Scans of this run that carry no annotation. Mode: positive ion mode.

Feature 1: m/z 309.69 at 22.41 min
Strong (above 30% of base peak)	291.205, 277.102, 292.173
Medium (10-30%)	278.131, 251.231, 265.057, 221.179, 248.973, 266.217, 263.053
Weak (below 10%)	181.072, 282.048, 235.121, 247.189, 237.189, 253.073, 164.881, 273.001

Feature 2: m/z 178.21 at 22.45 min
Strong (above 30% of base peak)	149.048, 161.007
Medium (10-30%)	133.116, 149.999, 160.055, 159.099, 121.023, 131.025, 137.178, 62.959, 146.979, 118.863
Weak (below 10%)	163.200, 95.038, 104.948, 107.000, 123.110, 83.095

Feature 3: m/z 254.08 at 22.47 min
Strong (above 30% of base peak)	209.014, 235.084, 221.195, 207.012, 237.144, 193.134, 195.152
Medium (10-30%)	225.083, 236.057, 167.093, 211.165, 223.251, 213.082, 122.937, 179.224, 197.134, 226.964, 125.108

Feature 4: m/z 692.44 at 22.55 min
Strong (above 30% of base peak)	661.646, 649.578, 505.604, 413.406, 414.438, 571.579, 633.504, 675.025, 675.653, 673.796, 603.490, 562.687
Medium (10-30%)	659.584, 559.572, 563.681, 631.896, 409.241, 608.100

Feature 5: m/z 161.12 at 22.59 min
Strong (above 30% of base peak)	59.976, 100.993, 103.090, 143.093
Medium (10-30%)	129.095, 130.152, 100.055, 144.143, 114.962, 82.992, 116.998
Weak (below 10%)	133.103, 105.095, 116.072, 146.137

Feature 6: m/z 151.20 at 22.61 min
Strong (above 30% of base peak)	133.022, 132.076, 107.099, 119.938
Medium (10-30%)	123.054, 104.024, 121.013, 89.015
Weak (below 10%)	93.123, 135.062, 134.139, 69.001, 119.035

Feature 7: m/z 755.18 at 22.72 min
Strong (above 30% of base peak)	695.419
Medium (10-30%)	571.515, 753.622, 696.475

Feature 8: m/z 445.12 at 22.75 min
Strong (above 30% of base peak)	400.256, 401.361
Medium (10-30%)	427.203, 399.213, 414.258, 426.191
Weak (below 10%)	413.253, 429.136, 415.193, 416.270, 402.410, 387.427, 428.380, 398.115, 385.110, 409.256, 303.163

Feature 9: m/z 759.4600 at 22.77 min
Strong (above 30% of base peak)	699.487
Medium (10-30%)	698.739, 575.590, 478.528
Weak (below 10%)	740.695, 726.545, 574.485, 504.443, 727.613, 553.618, 501.592

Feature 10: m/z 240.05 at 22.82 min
Strong (above 30% of base peak)	195.047, 153.055
Medium (10-30%)	221.131, 207.135, 167.012, 134.977
Weak (below 10%)	222.083, 151.107, 162.896, 193.147, 111.047, 196.104

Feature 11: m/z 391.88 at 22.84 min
Strong (above 30% of base peak)	149.074, 279.015
Medium (10-30%)	373.195, 359.301, 333.156, 167.086, 374.159, 345.065
Weak (below 10%)	347.336, 331.153, 375.166, 303.174, 261.256, 361.305, 346.701, 355.149

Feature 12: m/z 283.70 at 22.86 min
Strong (above 30% of base peak)	265.085, 251.177, 266.243, 237.096, 239.115
Medium (10-30%)	197.075, 254.980, 227.152, 225.201, 267.099, 207.159, 211.042, 223.141, 241.137, 247.178, 141.071, 165.061
Weak (below 10%)	240.171

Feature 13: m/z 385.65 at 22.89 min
Strong (above 30% of base peak)	368.149, 325.391, 287.280, 367.275, 339.100, 353.309, 354.290, 340.956, 369.084
Medium (10-30%)	340.082, 295.208, 228.127, 255.018, 288.189, 273.231, 297.283, 299.135, 343.293

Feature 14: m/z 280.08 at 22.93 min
Strong (above 30% of base peak)	261.073, 221.059, 205.013, 235.106, 233.030
Medium (10-30%)	247.274, 137.023, 125.062, 262.132, 265.149, 277.345, 251.201, 201.093, 237.160, 207.223, 223.217, 163.084, 219.023

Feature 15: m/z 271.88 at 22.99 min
Strong (above 30% of base peak)	225.047, 253.072, 203.049, 135.014, 239.091, 227.029, 111.087
Medium (10-30%)	211.093, 242.944, 213.015, 254.124, 180.982, 185.162, 214.037, 125.141, 104.093, 167.144
Weak (below 10%)	183.057

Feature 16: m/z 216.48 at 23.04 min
Strong (above 30% of base peak)	199.112, 198.050, 171.014, 135.991, 173.049, 189.157
Medium (10-30%)	157.059, 185.156, 174.944, 188.216, 181.050, 129.076, 154.945, 170.135, 184.190, 187.015, 145.008, 200.185

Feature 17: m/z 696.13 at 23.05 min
Strong (above 30% of base peak)	566.119, 677.153, 525.337, 678.169, 637.307, 619.453, 561.393, 620.459
Medium (10-30%)	390.205, 679.004, 422.154, 567.037, 638.640, 521.573, 662.536, 549.430, 648.870, 649.755

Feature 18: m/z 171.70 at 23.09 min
Strong (above 30% of base peak)	152.978
Medium (10-30%)	139.017, 110.001, 153.929, 110.988
Weak (below 10%)	127.122, 125.062, 142.881, 135.013, 69.016, 155.027

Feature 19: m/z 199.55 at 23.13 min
Strong (above 30% of base peak)	167.097, 181.035, 111.000, 153.040
Medium (10-30%)	155.012, 130.980, 182.050, 168.147, 69.010
Weak (below 10%)	154.027, 139.037, 171.037, 156.081, 163.129, 113.026, 136.981, 183.237, 173.081

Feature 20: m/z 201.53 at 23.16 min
Strong (above 30% of base peak)	183.125, 140.989, 108.076, 164.951, 168.986
Medium (10-30%)	184.019, 155.007, 157.072
Weak (below 10%)	167.143, 159.187, 123.081, 109.140, 173.088, 145.090, 62.939, 156.106, 125.034, 133.019

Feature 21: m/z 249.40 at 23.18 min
Strong (above 30% of base peak)	203.154, 230.959, 191.042
Medium (10-30%)	189.078, 232.109, 205.228, 220.997, 217.147, 181.030, 136.109, 204.260, 97.029, 211.067, 177.047
Weak (below 10%)	219.117, 212.944, 187.162, 185.212

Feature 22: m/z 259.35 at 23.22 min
Strong (above 30% of base peak)	241.021, 213.056, 227.096, 191.119, 222.900
Medium (10-30%)	199.065, 242.038, 195.071, 229.150, 154.940, 201.102, 169.163, 231.107, 187.089, 197.014, 170.918, 215.123, 181.018

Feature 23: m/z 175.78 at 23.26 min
Strong (above 30% of base peak)	157.041, 158.067, 116.127, 60.014, 130.109
Medium (10-30%)	128.888, 147.065, 131.091, 159.022
Weak (below 10%)	111.971, 70.020, 114.111, 133.103, 140.110

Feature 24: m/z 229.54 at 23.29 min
Strong (above 30% of base peak)	125.068, 197.165, 211.131
Medium (10-30%)	185.035, 183.097, 108.052, 111.018, 212.078, 127.087
Weak (below 10%)	139.043, 143.041, 155.106, 82.988, 192.949, 201.128, 151.065, 161.040, 215.030

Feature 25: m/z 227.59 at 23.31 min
Strong (above 30% of base peak)	183.023
Medium (10-30%)	140.967, 195.098, 158.942, 209.026
Weak (below 10%)	181.087

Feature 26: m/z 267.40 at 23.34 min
Strong (above 30% of base peak)	223.012, 180.985, 249.078
Medium (10-30%)	163.086, 195.137, 179.108, 235.220, 209.111, 248.062, 250.040, 207.152
Weak (below 10%)	221.101, 211.159, 224.118, 239.120, 141.019, 153.153, 231.247

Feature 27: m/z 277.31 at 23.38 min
Strong (above 30% of base peak)	259.091, 202.927, 230.861, 245.092, 233.213, 258.246
Medium (10-30%)	219.123, 240.801, 164.803, 209.075, 260.090, 157.199, 217.163, 147.069, 232.044, 188.954, 163.095, 205.058

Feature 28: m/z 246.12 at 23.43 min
Strong (above 30% of base peak)	227.084, 213.076, 228.090, 228.979, 201.062
Medium (10-30%)	187.080, 199.063, 156.963, 171.109, 217.127, 185.110, 215.185, 176.987, 209.117, 141.009, 230.894, 202.084, 200.019

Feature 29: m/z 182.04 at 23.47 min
Strong (above 30% of base peak)	123.089, 165.033
Medium (10-30%)	163.121, 164.041
Weak (below 10%)	136.041, 135.134, 123.987, 137.066, 148.978, 139.116, 138.051, 153.127, 121.081

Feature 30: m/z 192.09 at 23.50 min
Strong (above 30% of base peak)	174.148, 173.071, 175.120
Medium (10-30%)	135.153, 149.158, 159.067, 145.010
Weak (below 10%)	148.127, 162.963, 115.113, 130.138, 121.045, 183.095, 146.091, 157.031, 161.084, 62.990, 119.119

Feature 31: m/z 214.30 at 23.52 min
Strong (above 30% of base peak)	181.138, 195.084, 196.149, 168.984, 153.056, 197.078
Medium (10-30%)	182.114, 183.050, 168.014, 158.101, 200.098, 127.066, 185.091, 170.952, 136.060
Weak (below 10%)	170.009, 129.086, 167.127

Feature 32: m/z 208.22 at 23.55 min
Strong (above 30% of base peak)	191.066, 177.159, 163.028, 176.011, 174.961
Medium (10-30%)	190.149, 149.054, 189.084, 147.067, 181.022, 120.965, 111.124, 192.162, 148.136, 123.121, 131.106, 151.117
Weak (below 10%)	137.156

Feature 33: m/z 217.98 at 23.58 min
Strong (above 30% of base peak)	173.045, 199.057, 201.075, 200.157, 171.076, 140.961
Medium (10-30%)	129.046, 175.049, 157.095, 189.056, 91.005, 191.088, 159.092, 185.140, 145.092, 80.959, 147.140
Weak (below 10%)	161.007

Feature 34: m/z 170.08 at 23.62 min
Strong (above 30% of base peak)	152.015, 151.014
Medium (10-30%)	136.932, 138.022, 95.061, 123.127, 154.827, 125.030, 142.137, 153.135
Weak (below 10%)	124.157, 75.063, 111.099, 141.093, 81.085, 95.960, 139.059, 126.982

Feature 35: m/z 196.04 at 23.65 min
Strong (above 30% of base peak)	177.087, 162.976, 178.078
Medium (10-30%)	148.992, 165.016, 135.067, 164.037, 133.176, 179.057, 167.108, 89.111, 139.130, 151.101, 136.996, 150.038, 120.953, 136.112
Weak (below 10%)	123.038

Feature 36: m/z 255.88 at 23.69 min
Strong (above 30% of base peak)	237.043, 223.030, 187.133, 209.066, 211.093
Medium (10-30%)	125.009, 164.900, 227.031, 182.975, 238.090, 195.181, 169.153, 213.086, 219.201, 199.010, 197.151, 179.062
Weak (below 10%)	139.037

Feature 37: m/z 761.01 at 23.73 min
Strong (above 30% of base peak)	496.358, 478.468, 700.442, 729.495, 712.752, 714.992, 531.536, 505.684, 504.584, 683.699, 741.578, 281.043, 370.174, 479.548, 619.008, 495.064, 587.751
Medium (10-30%)	674.632

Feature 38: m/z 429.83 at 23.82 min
Strong (above 30% of base peak)	387.322, 411.205, 383.073, 397.318, 361.071, 341.029, 385.203, 309.338, 412.161, 369.359, 301.187
Medium (10-30%)	317.240, 388.396, 299.127, 354.233, 371.162, 339.291, 316.327

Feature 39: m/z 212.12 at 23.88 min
Strong (above 30% of base peak)	167.200, 193.098, 193.995, 179.077, 125.086, 114.098, 123.118
Medium (10-30%)	195.049, 164.962, 127.151, 183.135, 151.050, 180.089, 153.079, 166.027, 149.090, 168.144, 177.146

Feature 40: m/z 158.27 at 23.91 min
Strong (above 30% of base peak)	139.068, 125.013, 129.017, 110.973
Medium (10-30%)	140.129, 110.082, 115.057, 97.094
Weak (below 10%)	146.997, 130.066, 112.926, 89.073, 116.115, 112.098

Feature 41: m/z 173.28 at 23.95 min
Strong (above 30% of base peak)	155.121, 112.921, 143.052
Medium (10-30%)	84.941, 140.936, 83.036, 156.095, 129.152, 127.073, 145.063
Weak (below 10%)	164.141, 62.998, 91.070, 138.157, 95.097, 105.044, 139.072, 137.096

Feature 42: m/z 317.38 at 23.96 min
Strong (above 30% of base peak)	167.125, 274.095, 271.044, 299.111, 256.281, 285.079
Medium (10-30%)	202.959, 298.217, 289.048, 273.055, 259.229, 249.107, 280.948, 219.002, 300.285, 187.127, 257.076, 284.130

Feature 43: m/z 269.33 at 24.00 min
Strong (above 30% of base peak)	135.043
Medium (10-30%)	252.203, 233.174, 237.024
Weak (below 10%)	129.135, 232.077, 235.120, 195.138, 164.964, 152.083

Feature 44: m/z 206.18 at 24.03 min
Strong (above 30% of base peak)	187.182, 189.146
Medium (10-30%)	188.186, 161.195, 149.169
Weak (below 10%)	147.166, 145.176, 121.140, 81.106, 162.180, 119.149, 134.949, 95.054, 163.165, 86.961, 159.123

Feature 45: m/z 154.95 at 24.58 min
Strong (above 30% of base peak)	137.158, 109.124
Medium (10-30%)	94.996, 119.044, 93.047
Weak (below 10%)	97.100, 111.070, 99.027, 85.055, 113.102

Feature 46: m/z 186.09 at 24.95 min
Strong (above 30% of base peak)	169.147, 167.051
Medium (10-30%)	151.091
Weak (below 10%)	149.078, 145.114

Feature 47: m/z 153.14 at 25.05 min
Strong (above 30% of base peak)	135.009, 136.062
Medium (10-30%)	109.136, 93.116, 95.065, 107.100
Weak (below 10%)	125.033, 110.908, 97.117, 108.103

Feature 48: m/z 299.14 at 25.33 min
Strong (above 30% of base peak)	271.097, 211.064
Medium (10-30%)	225.125
Weak (below 10%)	272.205, 212.160, 281.113

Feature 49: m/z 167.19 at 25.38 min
Strong (above 30% of base peak)	149.064, 139.138
Medium (10-30%)	107.030, 121.124, 109.050, 125.133, 150.001, 123.165
Weak (below 10%)	111.013, 105.090, 137.180, 93.130, 97.023

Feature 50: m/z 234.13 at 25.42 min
Strong (above 30% of base peak)	179.121, 215.075, 100.076, 217.096, 116.944
Medium (10-30%)	101.062, 216.211, 159.173, 197.111, 173.009, 83.073, 171.164, 186.993
Weak (below 10%)	119.020, 135.131, 105.048, 122.009, 147.181

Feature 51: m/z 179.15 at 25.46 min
Strong (above 30% of base peak)	161.160
Medium (10-30%)	105.078, 121.091, 150.156, 119.047, 133.147, 135.092, 160.025, 122.064, 151.051
Weak (below 10%)	123.037, 117.061, 59.040, 149.177, 136.977, 162.114

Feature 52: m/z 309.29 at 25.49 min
Strong (above 30% of base peak)	221.186, 111.012
Medium (10-30%)	222.259
Weak (below 10%)	291.292, 277.308, 273.164, 175.072

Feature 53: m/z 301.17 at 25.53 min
Strong (above 30% of base peak)	245.113, 272.186, 212.120, 226.171
Medium (10-30%)	255.164, 211.012, 271.188, 269.081, 273.169, 246.253, 237.237
Weak (below 10%)	171.018, 238.210, 213.128, 151.984, 253.753, 225.130, 172.059

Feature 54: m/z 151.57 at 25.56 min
Strong (above 30% of base peak)	107.055, 133.036, 109.066, 89.085
Medium (10-30%)	123.083, 93.109

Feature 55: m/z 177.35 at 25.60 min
Strong (above 30% of base peak)	148.946
Medium (10-30%)	159.203, 121.154
Weak (below 10%)	135.171, 95.078, 106.939

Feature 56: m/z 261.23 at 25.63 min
Strong (above 30% of base peak)	243.246, 205.175, 201.138, 107.011, 175.183
Medium (10-30%)	244.277, 242.057, 138.940, 225.004, 133.100, 163.154, 203.149, 186.239, 184.072, 170.183, 181.153, 193.150, 172.975

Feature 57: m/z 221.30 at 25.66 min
Strong (above 30% of base peak)	203.210, 161.169
Medium (10-30%)	204.200, 175.151, 163.113, 193.107, 141.170, 151.113, 177.223, 123.040
Weak (below 10%)	121.107, 147.186, 205.162, 146.063, 89.047, 96.966, 202.089, 192.101

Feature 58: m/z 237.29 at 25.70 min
Strong (above 30% of base peak)	219.202, 201.097, 177.110
Medium (10-30%)	161.071, 190.192, 179.105, 159.057, 220.115, 181.082, 163.134, 123.111, 145.121
Weak (below 10%)	151.024, 191.240, 194.963, 193.075, 162.180, 138.926

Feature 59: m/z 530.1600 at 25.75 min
Strong (above 30% of base peak)	511.319, 471.403, 513.473, 512.358, 403.433
Medium (10-30%)	319.326, 497.332, 499.520, 389.388, 361.390, 457.456, 347.201, 431.310, 413.403, 469.235, 359.413, 387.433, 289.250

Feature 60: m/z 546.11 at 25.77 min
Strong (above 30% of base peak)	527.388, 487.408, 529.439, 528.414
Medium (10-30%)	513.455, 403.429, 486.584, 515.461, 485.364, 501.224, 319.222, 445.381, 347.377, 503.319, 526.671, 514.370, 429.400, 431.288

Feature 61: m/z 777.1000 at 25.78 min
Strong (above 30% of base peak)	708.852, 758.688, 716.486, 709.818, 718.611, 717.979, 733.499, 717.350, 759.637, 719.507, 730.835, 708.162, 522.429, 689.559, 479.318, 735.670, 731.690, 757.901

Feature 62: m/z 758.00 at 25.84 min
Strong (above 30% of base peak)	697.456, 698.476
Medium (10-30%)	573.488
Weak (below 10%)	574.553

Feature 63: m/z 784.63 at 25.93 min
Strong (above 30% of base peak)	724.498, 725.466
Medium (10-30%)	600.522, 726.471, 723.712, 601.502, 393.402
Weak (below 10%)	599.529

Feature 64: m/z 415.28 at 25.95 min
Strong (above 30% of base peak)	302.156, 368.865, 301.184
Medium (10-30%)	397.187, 189.005, 303.228, 171.054
Weak (below 10%)	386.730, 346.997, 396.314, 190.062, 369.921, 353.086, 355.187, 172.046, 177.001

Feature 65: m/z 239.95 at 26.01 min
Strong (above 30% of base peak)	220.955, 110.918, 177.211, 151.130, 163.110, 193.022, 222.112, 194.062, 155.177
Medium (10-30%)	164.127, 123.109, 150.058, 203.110, 181.071, 179.198, 164.949, 211.138, 207.233

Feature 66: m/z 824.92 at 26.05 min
Strong (above 30% of base peak)	765.555, 756.549, 766.531, 764.784, 757.561
Medium (10-30%)	641.556, 755.822
Weak (below 10%)	642.607, 781.536, 778.488, 805.593, 763.687, 777.593

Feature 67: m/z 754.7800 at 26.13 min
Strong (above 30% of base peak)	695.424, 571.539
Medium (10-30%)	694.658, 629.523, 696.569, 686.695, 685.762
Weak (below 10%)	707.728, 630.492, 735.635, 570.519, 736.627, 708.873, 693.761, 687.792, 737.693

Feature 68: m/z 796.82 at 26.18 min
Strong (above 30% of base peak)	737.484, 736.670
Medium (10-30%)	613.633, 654.531, 753.568
Weak (below 10%)	778.548, 777.485, 752.851, 655.536, 671.368, 735.705, 513.500, 541.558, 728.763, 751.884

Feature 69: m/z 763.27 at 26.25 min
Strong (above 30% of base peak)	731.701, 719.523, 720.452, 621.436, 506.466, 704.449, 744.581, 703.781, 343.367, 745.476, 622.529, 705.867, 478.356, 639.431, 702.976, 716.359, 505.606, 480.406

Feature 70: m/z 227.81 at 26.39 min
Strong (above 30% of base peak)	182.981, 158.996
Medium (10-30%)	140.965, 195.049, 209.185
Weak (below 10%)	90.968, 184.065, 170.069, 169.080, 196.102

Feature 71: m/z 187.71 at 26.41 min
Strong (above 30% of base peak)	154.994, 169.123, 110.958, 131.108, 143.126
Medium (10-30%)	171.156, 170.058, 141.934, 124.997, 145.156, 82.874, 126.983, 159.175
Weak (below 10%)	113.020, 124.020, 69.082, 129.083, 80.882

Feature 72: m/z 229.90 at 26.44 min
Strong (above 30% of base peak)	124.995, 212.162, 211.153, 150.926, 213.110, 185.052, 197.036
Medium (10-30%)	110.943, 193.110, 184.094, 155.088, 198.099, 126.058, 199.104, 203.053, 202.181, 201.158, 105.030

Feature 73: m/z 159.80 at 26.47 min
Strong (above 30% of base peak)	91.004
Medium (10-30%)	131.016, 140.985, 117.006
Weak (below 10%)	89.045, 101.089, 127.075, 60.059, 113.069, 103.083

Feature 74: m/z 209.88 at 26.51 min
Strong (above 30% of base peak)	191.040, 177.006
Medium (10-30%)	163.050, 165.114, 151.125, 149.009, 191.977, 153.143, 111.084, 173.152, 181.046, 93.052
Weak (below 10%)	135.094, 123.096, 121.136, 194.927, 80.911, 109.136

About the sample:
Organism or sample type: Mus musculus
Mass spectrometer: LTQ FT
Run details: time: embryonic day 12.5; material: abdomen tissue section
Dataset: mouse embryo tissue section nanoDESI data dependent collection
